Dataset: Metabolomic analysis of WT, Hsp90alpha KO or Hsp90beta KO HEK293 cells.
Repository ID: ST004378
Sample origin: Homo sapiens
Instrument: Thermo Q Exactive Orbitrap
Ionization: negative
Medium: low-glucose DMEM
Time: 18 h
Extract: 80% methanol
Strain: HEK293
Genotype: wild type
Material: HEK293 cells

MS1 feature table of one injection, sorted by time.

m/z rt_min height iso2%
373.056 8.41 6.7e4 -
339.015 8.41 3.8e4 -
233.030 8.41 2.9e4 -
80.272 8.41 2.7e4 -
292.041 8.43 1.8e5 -
122.025 8.43 1.5e5 -
379.073 8.43 5.9e4 -
196.023 8.43 4.9e4 -
131.010 8.43 4.4e4 -
331.058 8.43 3.8e4 -
355.029 8.43 3.3e4 -
234.976 8.43 2.9e4 -
185.994 8.45 3.7e5 34
150.017 8.45 2.6e5 -
232.020 8.45 1.1e5 -
368.027 8.45 1.1e5 -
443.066 8.45 4.3e4 -
352.050 8.45 3.8e4 -
267.997 8.45 3.8e4 -
141.011 8.45 3.2e4 -
374.044 8.45 3.1e4 -
316.117 8.47 1.6e5 -
310.096 8.47 6.7e4 -
187.109 8.47 6.5e4 -
212.018 8.47 5.5e4 -
440.165 8.47 4.6e4 -
482.115 8.47 3.5e4 -
132.012 8.47 3.1e4 -
289.141 8.49 2.8e5 -
371.144 8.49 4.9e4 -
135.945 8.49 3.3e4 -
194.057 8.49 3.0e4 -
338.109 8.51 6.1e4 -
272.062 8.51 5.3e4 -
245.043 8.51 4.8e4 -
209.067 8.51 3.8e4 -
218.140 8.51 3.7e4 -
172.142 8.51 2.9e4 -
180.034 8.53 2.4e5 -
302.122 8.53 1.0e5 -
307.151 8.53 8.2e4 -
178.978 8.53 2.9e4 -
223.094 8.55 1.2e5 -
196.075 8.55 1.2e5 -
206.103 8.55 8.2e4 -
198.071 8.55 4.8e4 -
155.002 8.57 3.3e5 -
492.196 8.57 5.5e4 -
219.099 8.57 3.8e4 -
305.023 8.57 3.5e4 -
314.119 8.59 9.5e4 -
423.175 8.59 8.4e4 -
185.057 8.59 7.4e4 -
413.094 8.59 7.3e4 -
399.131 8.59 6.0e4 -
153.017 8.59 5.5e4 -
356.120 8.59 4.8e4 -
360.097 8.59 3.8e4 -
218.033 8.59 3.5e4 -
572.259 8.59 3.1e4 -
281.108 8.61 1.2e5 -
325.177 8.61 9.1e4 -
181.063 8.61 6.3e4 -
407.077 8.61 5.3e4 -
204.124 8.61 5.0e4 -
158.910 8.61 4.0e4 -
119.025 8.61 3.7e4 -
426.150 8.61 3.4e4 -
229.003 8.61 2.9e4 -
343.187 8.63 2.8e5 -
263.097 8.63 1.8e5 -
180.087 8.63 1.4e5 -
346.162 8.63 1.2e5 -
544.228 8.63 6.8e4 -
367.105 8.63 5.5e4 -
208.119 8.63 4.2e4 -
223.050 8.63 3.9e4 -
225.055 8.63 3.3e4 -
331.091 8.65 3.4e5 -
161.046 8.65 3.2e5 -
464.240 8.65 2.4e5 -
71.014 8.65 1.6e5 -
319.143 8.65 1.4e5 -
185.076 8.65 1.3e5 -
412.209 8.65 8.1e4 -
180.055 8.65 6.5e4 -
312.141 8.65 5.8e4 -
248.072 8.65 5.6e4 -
119.030 8.65 4.8e4 -
522.245 8.65 4.2e4 -
465.125 8.65 3.7e4 -
169.051 8.65 3.6e4 -
182.021 8.65 3.4e4 -
528.232 8.65 3.2e4 -
202.048 8.67 9.9e4 -
391.155 8.67 9.0e4 -
278.044 8.67 8.5e4 -
430.219 8.67 7.7e4 -
149.045 8.67 7.3e4 -
216.043 8.67 6.7e4 -
441.081 8.67 5.5e4 -
534.147 8.67 5.0e4 -
366.150 8.67 4.8e4 -
167.066 8.67 3.7e4 -
506.250 8.67 3.4e4 -
510.206 8.67 3.2e4 -
148.041 8.67 2.8e4 -
113.024 8.69 3.7e5 -
238.025 8.69 2.9e5 -
459.109 8.69 1.1e5 -
361.141 8.69 1.1e5 -
221.053 8.69 1.1e5 -
580.163 8.69 6.5e4 -
300.025 8.69 5.2e4 -
84.045 8.69 4.4e4 -
171.041 8.69 3.1e4 -
284.145 8.71 1.7e5 -
163.040 8.71 1.4e5 -
322.078 8.71 1.4e5 -
240.022 8.71 1.2e5 -
104.035 8.71 1.0e5 -
399.097 8.71 1.0e5 -
156.912 8.71 8.8e4 -
586.181 8.71 8.1e4 -
443.131 8.71 5.7e4 -
201.113 8.71 5.4e4 -
564.186 8.71 4.1e4 -
276.054 8.71 3.9e4 -
70.030 8.71 3.5e4 -
468.100 8.71 3.3e4 -
421.078 8.71 3.1e4 -
140.986 8.71 2.7e4 -
203.067 8.73 3.0e5 -
405.104 8.73 2.0e5 -
149.056 8.73 1.3e5 -
332.129 8.73 1.2e5 -
147.043 8.73 9.4e4 -
278.124 8.73 9.0e4 -
248.054 8.73 5.6e4 -
163.004 8.73 3.6e4 -
168.067 8.73 3.4e4 -
204.004 8.75 3.1e5 -
293.099 8.75 2.5e5 -
144.030 8.75 1.8e5 -
431.105 8.75 1.1e5 -
392.168 8.75 9.7e4 -
552.157 8.75 8.4e4 -
124.991 8.75 6.5e4 -
407.060 8.75 6.2e4 -
541.112 8.75 6.2e4 -
382.112 8.75 4.8e4 -
518.137 8.75 4.6e4 -
256.094 8.75 4.5e4 -
546.140 8.75 4.3e4 -
120.829 8.75 4.3e4 -
239.029 8.75 3.7e4 -
119.050 8.75 3.4e4 -
314.012 8.75 3.3e4 -
215.994 8.75 3.1e4 -
500.126 8.75 3.1e4 -
128.018 8.75 3.0e4 -
338.056 8.77 3.0e5 -
146.051 8.77 1.1e5 -
225.062 8.77 5.7e4 -
266.005 8.77 4.8e4 -
628.149 8.77 3.0e4 -
357.133 8.77 2.8e4 -
337.045 8.77 2.7e4 -
304.035 8.80 2.0e5 -
420.059 8.80 1.4e5 -
171.078 8.80 1.1e5 -
206.001 8.80 1.1e5 -
425.088 8.80 8.7e4 -
261.059 8.80 8.5e4 -
404.081 8.80 4.8e4 -
507.091 8.80 4.6e4 -
119.039 8.80 4.5e4 -
244.023 8.80 3.8e4 -
391.067 8.80 2.9e4 -
310.052 8.82 1.1e5 -
284.052 8.82 9.9e4 -
168.027 8.82 6.6e4 -
418.183 8.82 6.1e4 -
366.055 8.82 5.4e4 -
288.058 8.82 5.4e4 -
278.035 8.82 5.4e4 -
219.007 8.82 3.8e4 -
317.087 8.82 3.8e4 -
239.060 8.82 3.4e4 -
220.083 8.82 3.0e4 -
386.038 8.84 8.2e4 -
250.031 8.84 4.8e4 -
426.076 8.84 3.8e4 -
183.103 8.84 3.7e4 -
370.060 8.84 3.5e4 -
181.026 8.84 3.5e4 -
166.034 8.84 3.2e4 -
320.028 8.86 5.2e4 -
178.015 8.86 3.2e4 -
292.041 8.86 3.0e4 -
